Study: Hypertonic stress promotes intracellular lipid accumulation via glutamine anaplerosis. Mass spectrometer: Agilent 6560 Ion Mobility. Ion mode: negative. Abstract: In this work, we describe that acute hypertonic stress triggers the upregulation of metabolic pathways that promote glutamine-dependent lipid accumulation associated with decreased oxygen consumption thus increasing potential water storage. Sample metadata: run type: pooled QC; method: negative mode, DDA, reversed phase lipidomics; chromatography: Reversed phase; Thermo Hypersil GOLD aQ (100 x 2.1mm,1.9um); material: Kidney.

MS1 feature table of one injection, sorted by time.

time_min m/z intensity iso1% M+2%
14.14 787.5941 1.2e5 - -
14.14 891.5970 3.2e4 53 16
14.14 782.5706 2.6e4 49 14
14.16 752.5605 2.8e5 49 -
14.16 609.5578 2.8e4 45 -
14.16 1498.1473 2.7e4 85 64
14.16 1524.1634 1.2e4 93 59
14.17 1464.1355 1.9e4 94 46
14.17 1461.1320 1.1e4 110 52
14.18 1490.1402 1.4e5 92 44
14.18 812.5429 2.4e4 57 -
14.19 1516.1648 4.3e4 85 47
14.20 744.5557 2.5e6 44 11
14.21 917.6116 1.5e4 57 19
14.22 1558.1765 2.2e4 106 -
14.22 1540.1682 1.3e4 97 -
14.22 1552.1876 1.3e4 104 48
14.24 1532.1629 1.6e5 98 50
14.24 1578.2026 5.4e4 88 47
14.24 1604.2180 3.2e4 92 51
14.26 800.6247 1.5e4 54 -
14.27 714.5443 2.0e4 47 -
14.28 806.5922 9.2e4 46 14
14.28 1594.2055 1.4e4 85 53
14.29 832.6085 3.5e6 50 13
14.29 1620.2160 1.9e5 103 52
14.29 778.5758 1.0e5 50 -
14.29 772.5819 2.9e4 42 14
14.29 1566.1843 1.2e4 102 86
14.30 1646.2303 3.7e4 102 54
14.30 1543.1835 1.3e4 52 21
14.34 900.5943 3.3e4 56 17
14.34 1576.1598 1.1e4 93 -
14.35 1542.1781 1.6e4 - -
14.36 624.5577 1.5e5 44 10
14.36 1591.2335 2.6e4 96 57
14.37 802.5814 1.1e4 - -
14.41 803.6288 2.9e5 51 15
14.41 1617.2495 1.9e4 99 54
14.41 1643.2651 1.6e4 113 56
14.41 716.5585 1.1e4 62 18
14.42 770.5707 1.4e5 49 -
14.42 780.5902 6.5e4 51 15
14.43 858.6235 4.1e5 51 15
14.43 829.6444 2.1e5 50 15
14.43 855.6600 1.9e5 53 17
14.43 740.5595 1.6e4 51 -
14.47 742.5734 1.5e4 53 -
14.49 884.6383 6.2e4 - -
14.50 796.5861 1.1e5 51 17
14.53 842.6283 1.6e5 56 16
14.53 868.6434 4.6e4 - -
14.53 885.6414 3.3e4 33 -
14.54 766.5775 2.6e4 43 -
14.55 768.5885 1.1e4 - -
14.56 1219.8040 3.7e4 69 29
14.56 239.0593 2.8e4 22 14
14.56 313.0784 2.5e4 31 18
14.56 165.0406 2.0e4 20 -
14.56 1173.7984 1.1e4 74 32
14.58 758.5714 3.1e4 51 15
14.58 814.5643 1.4e4 - -
14.59 1193.7882 4.5e4 65 26
14.59 1147.7829 1.5e4 63 32
14.62 1516.1683 1.2e4 108 58
14.62 702.5434 1.2e4 51 -
14.64 728.5605 8.1e5 45 -
14.65 1458.1254 1.4e4 99 -
14.65 802.5624 1.2e4 - -
14.65 784.5896 1.1e4 - -
14.67 869.6469 2.6e4 - -
14.67 1484.1402 1.2e4 110 -
14.70 890.6396 5.0e4 56 29
14.70 749.7025 1.3e4 61 -
14.71 822.5714 1.1e4 - -
14.71 1467.4101 1.1e4 - -
14.72 754.5763 3.8e5 46 -
14.72 1466.9106 2.7e5 83 39
14.72 704.5599 2.2e4 48 21
14.72 1486.1535 1.3e4 73 -
14.72 165.0193 1.1e4 - -
14.73 638.5737 2.8e5 42 11
14.73 690.6048 1.9e5 50 15
14.75 664.5894 2.2e5 45 12
14.77 730.5760 4.5e5 43 11
14.80 798.5656 1.5e4 46 27
14.80 745.7074 1.1e4 56 -
14.82 756.5914 2.8e5 46 11
14.82 789.6083 6.9e4 - -
14.83 846.6240 5.8e4 53 35
14.83 675.6659 3.1e4 55 -
14.83 822.5982 1.4e4 52 -
14.85 782.6065 6.7e4 48 15
14.86 894.6589 1.3e4 56 -
14.87 843.6552 1.1e5 - -
14.87 780.5915 1.1e5 51 -
14.87 815.6253 6.6e4 - -
14.87 872.6387 2.3e4 52 21
14.90 841.6385 1.4e4 - -
14.93 816.6144 1.9e5 50 -
